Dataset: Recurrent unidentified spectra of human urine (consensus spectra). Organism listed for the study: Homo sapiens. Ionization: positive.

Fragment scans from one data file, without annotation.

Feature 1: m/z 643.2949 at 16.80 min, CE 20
185.879; 18 | 308.108; 20 | 326.884; 17 | 357.278; 20 | 392.945; 19 | 396.293; 16 | 403.297; 15 | 417.851; 19 | 492.138; 20 | 544.633; 19
549.345; 18 | 550.878; 17 | 599.027; 16 | 643.293; 999

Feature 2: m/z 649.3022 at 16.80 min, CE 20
129.145; 16 | 183.850; 16 | 203.065; 16 | 214.043; 15 | 248.071; 15 | 251.043; 27 | 302.726; 17 | 315.669; 16 | 346.182; 16 | 358.658; 17
440.040; 15 | 463.684; 17 | 628.775; 15 | 649.302; 999

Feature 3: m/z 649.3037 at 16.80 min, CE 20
74.960; 48 | 86.879; 47 | 88.900; 46 | 156.010; 48 | 251.043; 69 | 292.972; 57 | 294.204; 48 | 333.977; 49 | 373.904; 51 | 402.829; 47
454.003; 49 | 649.303; 999

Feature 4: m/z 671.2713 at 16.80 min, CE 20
178.227; 65 | 267.091; 399 | 283.134; 96 | 309.113; 149 | 327.124; 365 | 341.091; 242 | 369.134; 361 | 383.114; 559 | 401.113; 432 | 443.134; 443
477.227; 308 | 485.146; 136 | 495.239; 999 | 503.154; 96

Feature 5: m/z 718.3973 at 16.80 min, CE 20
114.066; 999 | 133.086; 11 | 169.214; 12 | 171.069; 11 | 205.819; 10 | 221.042; 11 | 264.185; 11 | 366.073; 11 | 408.051; 10 | 408.343; 11
464.467; 11 | 601.759; 11 | 677.631; 10 | 682.900; 13

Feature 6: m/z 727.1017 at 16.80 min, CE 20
77.891; 26 | 171.081; 65 | 202.027; 28 | 219.895; 24 | 224.833; 24 | 244.090; 27 | 371.044; 999 | 389.055; 142 | 413.055; 80 | 431.066; 144
449.075; 52 | 535.097; 30 | 593.073; 25 | 619.380; 28

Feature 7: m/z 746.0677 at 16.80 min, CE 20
171.081; 149 | 315.018; 135 | 316.014; 999 | 317.023; 82 | 334.024; 90 | 376.036; 218 | 388.036; 382 | 389.017; 139 | 390.015; 999 | 404.032; 111
414.124; 85 | 432.026; 606 | 450.035; 361 | 490.083; 141

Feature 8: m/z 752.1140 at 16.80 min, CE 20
254.071; 61 | 264.020; 120 | 280.051; 63 | 321.064; 148 | 322.061; 462 | 323.074; 129 | 352.072; 252 | 364.072; 87 | 377.091; 125 | 382.083; 368
395.064; 89 | 396.062; 999 | 438.074; 121 | 456.085; 124

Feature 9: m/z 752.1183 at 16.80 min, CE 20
264.019; 99 | 280.050; 54 | 321.063; 86 | 322.060; 372 | 323.072; 126 | 340.070; 43 | 352.072; 174 | 364.072; 118 | 377.091; 489 | 382.082; 348
396.062; 999 | 437.111; 170 | 438.073; 88 | 456.083; 118

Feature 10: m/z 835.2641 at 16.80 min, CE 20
96.106; 14 | 178.215; 16 | 279.090; 25 | 303.091; 42 | 321.102; 15 | 333.102; 82 | 363.111; 23 | 375.112; 14 | 377.091; 999 | 419.103; 77
424.668; 14 | 437.113; 412 | 601.150; 15 | 754.575; 14

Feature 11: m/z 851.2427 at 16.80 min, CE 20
178.226; 90 | 277.053; 151 | 287.126; 66 | 303.348; 41 | 318.054; 64 | 319.063; 999 | 349.074; 143 | 377.090; 40 | 379.084; 180 | 393.063; 781
411.035; 46 | 421.147; 51 | 435.074; 201 | 453.085; 402

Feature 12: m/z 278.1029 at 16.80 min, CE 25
84.960; 57 | 115.964; 48 | 130.050; 81 | 131.049; 999 | 178.225; 46 | 193.054; 76 | 211.065; 496 | 229.076; 136 | 232.145; 84 | 236.023; 75
236.173; 100 | 239.993; 143 | 254.034; 38 | 255.054; 99

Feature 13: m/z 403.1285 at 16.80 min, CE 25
110.892; 37 | 140.818; 43 | 147.127; 44 | 194.001; 38 | 201.866; 43 | 227.069; 42 | 227.095; 161 | 245.106; 999 | 250.190; 45 | 263.117; 285
268.122; 59 | 287.116; 190 | 315.111; 163 | 343.106; 171

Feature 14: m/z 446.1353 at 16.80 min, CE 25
178.227; 84 | 228.056; 54 | 235.053; 44 | 242.072; 43 | 250.077; 54 | 252.055; 28 | 254.072; 90 | 268.087; 999 | 269.105; 47 | 270.103; 539
286.098; 80 | 288.114; 170 | 384.134; 26 | 446.136; 257

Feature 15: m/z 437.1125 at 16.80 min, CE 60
56.965; 999 | 84.960; 101 | 98.976; 568 | 115.007; 278 | 116.986; 577 | 133.017; 206 | 134.997; 254 | 137.060; 300 | 157.017; 136 | 178.225; 170
205.053; 115 | 215.074; 136 | 233.085; 268 | 235.064; 121

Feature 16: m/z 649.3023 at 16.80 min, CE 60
107.008; 518 | 118.972; 389 | 131.008; 544 | 149.019; 347 | 151.034; 999 | 193.045; 413 | 195.061; 939 | 209.076; 227 | 235.055; 203 | 237.071; 250
239.087; 959 | 243.120; 387 | 283.113; 295 | 287.146; 499

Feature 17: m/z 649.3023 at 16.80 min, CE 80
62.982; 519 | 103.985; 665 | 104.992; 260 | 107.008; 503 | 111.041; 171 | 118.972; 999 | 119.008; 220 | 131.008; 466 | 147.003; 381 | 149.019; 377
151.034; 382 | 162.998; 218 | 191.029; 337 | 235.056; 243

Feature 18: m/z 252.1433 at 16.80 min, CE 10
85.029; 49 | 105.001; 88 | 122.058; 159 | 162.113; 73 | 177.127; 45 | 178.225; 66 | 183.130; 409 | 210.903; 327 | 228.913; 999 | 229.016; 88
238.950; 59 | 243.138; 115 | 246.924; 136 | 252.144; 432

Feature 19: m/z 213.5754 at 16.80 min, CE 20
83.021; 159 | 98.975; 122 | 116.985; 118 | 131.929; 116 | 149.940; 368 | 149.961; 159 | 167.971; 151 | 172.977; 306 | 173.000; 120 | 185.103; 115
190.987; 287 | 193.062; 874 | 202.067; 999 | 211.073; 114

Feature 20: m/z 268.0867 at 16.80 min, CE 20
150.100; 14 | 171.081; 11 | 174.990; 18 | 204.110; 17 | 226.131; 34 | 227.059; 224 | 232.105; 13 | 244.886; 36 | 245.032; 17 | 245.070; 999
252.911; 12 | 259.086; 17 | 263.081; 291 | 268.086; 18

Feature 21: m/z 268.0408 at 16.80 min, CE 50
56.965; 288 | 84.960; 41 | 116.966; 88 | 120.081; 50 | 136.062; 52 | 137.034; 45 | 141.998; 44 | 158.988; 50 | 188.896; 126 | 198.024; 999
199.064; 47 | 216.891; 49 | 223.019; 92 | 227.096; 82

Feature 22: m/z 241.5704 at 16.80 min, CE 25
69.069; 102 | 85.027; 999 | 97.028; 41 | 98.975; 43 | 111.116; 77 | 116.985; 38 | 121.100; 41 | 131.973; 53 | 139.111; 71 | 159.969; 110
177.979; 137 | 190.986; 65 | 191.106; 59 | 199.996; 36

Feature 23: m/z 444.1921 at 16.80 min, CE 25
178.228; 30 | 251.091; 26 | 268.061; 47 | 269.063; 26 | 300.106; 37 | 309.113; 868 | 315.130; 31 | 318.118; 912 | 327.123; 66 | 373.143; 24
377.101; 24 | 382.147; 43 | 435.678; 27 | 444.192; 999

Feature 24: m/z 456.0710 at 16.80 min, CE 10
340.060; 252 | 341.066; 68 | 353.068; 85 | 366.076; 544 | 366.112; 20 | 367.079; 66 | 368.055; 59 | 370.071; 48 | 382.070; 32 | 397.057; 18
415.091; 65 | 438.061; 22 | 438.097; 25 | 456.071; 999

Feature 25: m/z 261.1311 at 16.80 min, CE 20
144.081; 5 | 261.131; 999

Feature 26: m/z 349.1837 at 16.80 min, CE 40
51.952; 12 | 56.965; 12 | 86.096; 12 | 125.023; 15 | 145.017; 10 | 152.105; 11 | 159.117; 19 | 164.061; 12 | 173.079; 13 | 243.091; 14
288.016; 11 | 331.153; 13 | 343.877; 12 | 349.183; 999

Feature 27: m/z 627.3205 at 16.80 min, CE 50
59.047; 39 | 79.924; 44 | 92.098; 40 | 159.117; 41 | 171.080; 47 | 178.228; 68 | 196.077; 41 | 214.137; 39 | 463.403; 40 | 507.719; 38
531.627; 38 | 569.314; 999 | 622.282; 37 | 627.319; 161

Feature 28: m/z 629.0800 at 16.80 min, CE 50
159.117; 12 | 190.018; 23 | 192.033; 154 | 208.028; 999 | 210.044; 45 | 218.049; 36 | 226.039; 384 | 236.059; 14 | 237.985; 72 | 249.055; 17
255.995; 401 | 261.055; 11 | 274.006; 119 | 352.028; 16

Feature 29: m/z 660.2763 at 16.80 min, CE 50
51.028; 19 | 65.093; 21 | 70.065; 21 | 126.091; 43 | 156.101; 19 | 159.117; 34 | 161.047; 87 | 174.840; 19 | 176.071; 999 | 178.229; 36
235.264; 23 | 261.050; 55 | 262.054; 44 | 278.001; 19

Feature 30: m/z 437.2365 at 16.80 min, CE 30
104.992; 28 | 114.066; 40 | 118.972; 69 | 159.003; 31 | 171.081; 95 | 178.225; 32 | 178.993; 39 | 261.050; 108 | 265.122; 34 | 279.056; 26
325.841; 27 | 385.233; 27 | 429.184; 29 | 437.237; 999
